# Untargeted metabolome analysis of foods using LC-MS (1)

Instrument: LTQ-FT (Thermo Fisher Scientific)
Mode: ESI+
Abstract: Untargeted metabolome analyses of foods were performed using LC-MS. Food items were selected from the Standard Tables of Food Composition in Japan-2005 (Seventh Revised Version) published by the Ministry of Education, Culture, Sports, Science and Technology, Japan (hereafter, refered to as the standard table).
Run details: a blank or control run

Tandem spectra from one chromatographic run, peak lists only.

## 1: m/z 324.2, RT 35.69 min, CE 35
[268.1, 999]

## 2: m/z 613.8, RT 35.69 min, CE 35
[307.4, 322]
[432.7, 174]
[538.5, 128]
[567.1, 540]
[577.2, 122]
[585.5, 161]
[594.8, 999]
[595.7, 145]
[609.5, 62]

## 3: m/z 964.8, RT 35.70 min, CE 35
[515.6, 328]
[695.1, 999]
[864.6, 308]
[874.7, 165]

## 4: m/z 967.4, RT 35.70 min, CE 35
[946.7, 999]

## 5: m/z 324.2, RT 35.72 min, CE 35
[268.2, 999]

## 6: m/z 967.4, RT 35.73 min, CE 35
[335.7, 223]
[568.6, 675]
[759.7, 999]
[869.0, 666]
[949.2, 479]
[967.1, 528]

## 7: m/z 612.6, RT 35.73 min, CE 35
[591.7, 999]

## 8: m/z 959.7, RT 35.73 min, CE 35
[676.4, 999]

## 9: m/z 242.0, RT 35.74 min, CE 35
[118.1, 41]
[149.2, 65]
[171.1, 96]
[200.9, 999]
[206.2, 51]
[210.0, 165]
[214.6, 46]
[224.2, 325]

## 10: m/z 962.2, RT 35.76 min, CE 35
[899.8, 243]
[933.0, 792]
[943.5, 982]
[944.2, 138]
[945.8, 999]

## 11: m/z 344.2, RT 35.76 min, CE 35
[280.0, 21]
[295.3, 56]
[327.1, 999]

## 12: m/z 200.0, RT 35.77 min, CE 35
[94.2, 23]
[100.1, 68]
[115.8, 28]
[159.0, 999]
[182.1, 30]

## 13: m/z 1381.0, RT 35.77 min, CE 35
[563.4, 220]
[1292.8, 170]
[1381.2, 999]

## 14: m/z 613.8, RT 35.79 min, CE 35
[317.5, 371]
[441.8, 505]
[595.0, 618]
[596.5, 999]

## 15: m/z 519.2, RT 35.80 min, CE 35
[417.4, 734]
[473.2, 999]
[477.3, 340]
[499.1, 897]
[501.1, 655]

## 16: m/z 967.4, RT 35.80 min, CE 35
[290.3, 647]
[378.7, 448]
[408.2, 542]
[918.4, 999]

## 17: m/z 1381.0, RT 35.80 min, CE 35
[1207.7, 999]

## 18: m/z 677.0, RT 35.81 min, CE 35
[658.9, 999]

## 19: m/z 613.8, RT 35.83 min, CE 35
[330.3, 790]
[330.9, 890]
[442.8, 538]
[517.4, 999]
[558.4, 709]
[572.3, 377]
[596.7, 300]

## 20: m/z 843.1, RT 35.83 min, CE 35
[662.9, 669]
[817.7, 999]
[820.9, 830]

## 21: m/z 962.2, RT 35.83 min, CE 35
[586.3, 380]
[802.4, 999]
[902.3, 258]
[944.6, 304]

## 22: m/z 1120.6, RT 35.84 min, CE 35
[858.1, 999]

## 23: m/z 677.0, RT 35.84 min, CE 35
[512.6, 283]
[581.2, 529]
[623.7, 247]
[635.5, 999]
[656.5, 541]

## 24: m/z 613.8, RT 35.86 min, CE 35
[205.2, 999]
[223.1, 452]
[330.0, 957]
[439.2, 920]
[497.2, 578]
[515.4, 460]
[578.1, 813]
[595.1, 287]
[597.2, 499]
[613.7, 336]

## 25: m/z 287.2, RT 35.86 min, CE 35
[184.9, 131]
[198.9, 206]
[223.0, 605]
[224.9, 302]
[251.3, 186]
[269.2, 999]

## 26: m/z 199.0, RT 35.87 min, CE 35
[66.9, 86]
[69.0, 92]
[70.2, 47]
[80.9, 182]
[83.0, 215]
[84.0, 86]
[85.0, 53]
[92.9, 241]
[94.1, 64]
[94.9, 211]
[95.9, 49]
[96.9, 120]
[97.7, 100]
[100.0, 333]
[107.0, 164]
[109.1, 54]
[110.9, 647]
[114.1, 101]
[121.1, 198]
[122.0, 143]
[128.0, 210]
[139.0, 172]
[153.1, 68]
[155.8, 222]
[158.0, 478]
[163.2, 51]
[171.1, 226]
[181.0, 999]

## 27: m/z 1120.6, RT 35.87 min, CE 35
[348.9, 999]
[448.6, 180]
[640.3, 665]
[890.3, 349]
[1039.4, 639]
[1118.7, 854]

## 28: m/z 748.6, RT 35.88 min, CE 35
[690.7, 999]
[697.7, 143]
[731.4, 819]

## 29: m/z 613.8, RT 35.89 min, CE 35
[396.9, 112]
[455.4, 74]
[506.8, 66]
[567.1, 416]
[595.7, 999]

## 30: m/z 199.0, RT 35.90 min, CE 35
[69.1, 162]
[81.3, 196]
[82.1, 155]
[83.0, 296]
[84.9, 87]
[93.0, 70]
[94.9, 141]
[96.3, 341]
[97.0, 391]
[107.1, 272]
[108.0, 109]
[108.9, 75]
[111.1, 372]
[111.8, 92]
[113.1, 75]
[114.8, 86]
[131.0, 36]
[136.5, 58]
[139.3, 96]
[151.2, 140]
[152.9, 49]
[154.4, 28]
[157.1, 246]
[158.0, 999]
[170.2, 142]
[180.8, 70]

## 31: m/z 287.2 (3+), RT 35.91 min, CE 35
[153.2, 90]
[157.1, 69]
[175.2, 79]
[187.0, 162]
[193.2, 49]
[199.1, 298]
[205.0, 74]
[211.1, 135]
[219.2, 268]
[224.7, 423]
[226.2, 218]
[227.0, 65]
[231.0, 177]
[241.1, 107]
[256.4, 238]
[269.1, 999]
[277.6, 182]
[331.9, 304]
[606.0, 119]

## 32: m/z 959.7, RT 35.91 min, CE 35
[725.8, 871]
[750.7, 159]
[852.7, 999]

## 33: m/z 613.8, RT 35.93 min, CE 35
[349.7, 304]
[357.0, 358]
[416.1, 602]
[422.2, 343]
[467.6, 183]
[472.0, 588]
[534.0, 338]
[542.0, 355]
[558.8, 217]
[571.5, 688]
[586.0, 200]
[594.9, 999]
[596.6, 685]

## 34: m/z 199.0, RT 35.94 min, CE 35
[67.9, 78]
[68.8, 162]
[71.8, 54]
[73.8, 144]
[80.3, 61]
[81.0, 72]
[82.7, 581]
[85.2, 167]
[86.3, 223]
[93.1, 202]
[94.1, 161]
[95.0, 62]
[96.9, 366]
[98.0, 93]
[106.8, 296]
[109.1, 158]
[111.1, 196]
[113.0, 44]
[121.1, 606]
[122.1, 111]
[125.0, 104]
[128.0, 358]
[137.8, 48]
[157.9, 762]
[163.2, 140]
[178.2, 66]
[180.1, 136]
[181.1, 999]

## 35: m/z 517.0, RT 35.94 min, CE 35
[319.5, 143]
[341.2, 241]
[458.9, 75]
[480.3, 999]
[498.9, 741]

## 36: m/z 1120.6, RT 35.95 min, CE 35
[939.1, 999]

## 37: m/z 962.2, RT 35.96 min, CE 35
[282.2, 100]
[725.1, 264]
[802.4, 299]
[884.4, 999]
[926.0, 216]

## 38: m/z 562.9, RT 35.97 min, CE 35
[516.7, 176]
[542.2, 999]
[544.5, 232]
[554.2, 237]

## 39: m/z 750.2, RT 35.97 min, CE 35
[295.9, 519]
[704.9, 999]

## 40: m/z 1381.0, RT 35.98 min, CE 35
[985.6, 999]

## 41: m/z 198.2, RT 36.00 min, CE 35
[67.0, 174]
[68.9, 235]
[71.0, 133]
[71.9, 138]
[79.1, 263]
[80.9, 433]
[82.9, 999]
[86.1, 130]
[91.0, 121]
[93.0, 394]
[95.0, 526]
[96.9, 663]
[100.0, 186]
[107.0, 460]
[110.9, 522]
[113.9, 356]
[116.1, 111]
[120.9, 323]
[122.9, 108]
[125.1, 309]
[128.1, 162]
[134.7, 126]
[138.3, 131]
[139.1, 111]
[156.9, 567]
[161.1, 234]
[163.3, 122]
[180.2, 390]

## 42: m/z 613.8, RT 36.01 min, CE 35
[227.4, 681]
[514.1, 745]
[554.0, 260]
[577.3, 825]
[578.0, 852]
[595.7, 896]
[596.4, 999]
[601.9, 648]

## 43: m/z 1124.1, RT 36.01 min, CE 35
[758.6, 256]
[1061.8, 241]
[1124.4, 999]

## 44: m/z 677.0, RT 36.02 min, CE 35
[660.3, 999]

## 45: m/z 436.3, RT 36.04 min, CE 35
[149.0, 25]
[378.3, 21]
[381.4, 21]
[391.1, 999]
[398.0, 22]
[418.9, 51]

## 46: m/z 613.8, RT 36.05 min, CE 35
[297.2, 157]
[429.2, 336]
[473.1, 212]
[493.1, 306]
[499.2, 183]
[504.0, 336]
[527.1, 239]
[541.4, 371]
[555.1, 393]
[568.1, 203]
[572.5, 999]
[578.9, 183]
[593.8, 325]
[595.4, 962]
[613.6, 267]

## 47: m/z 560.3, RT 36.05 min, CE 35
[172.4, 705]
[457.7, 351]
[473.7, 755]
[545.2, 999]

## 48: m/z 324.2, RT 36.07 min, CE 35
[212.1, 31]
[268.2, 999]

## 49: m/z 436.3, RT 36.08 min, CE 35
[149.1, 24]
[167.0, 50]
[199.4, 21]
[279.0, 34]
[318.3, 36]
[362.1, 24]
[391.0, 999]
[392.8, 26]
[394.8, 147]

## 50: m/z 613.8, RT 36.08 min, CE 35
[315.4, 72]
[567.8, 227]
[570.1, 239]
[573.0, 388]
[591.4, 660]
[592.8, 426]
[604.6, 999]

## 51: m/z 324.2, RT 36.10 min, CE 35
[212.1, 32]
[268.2, 999]
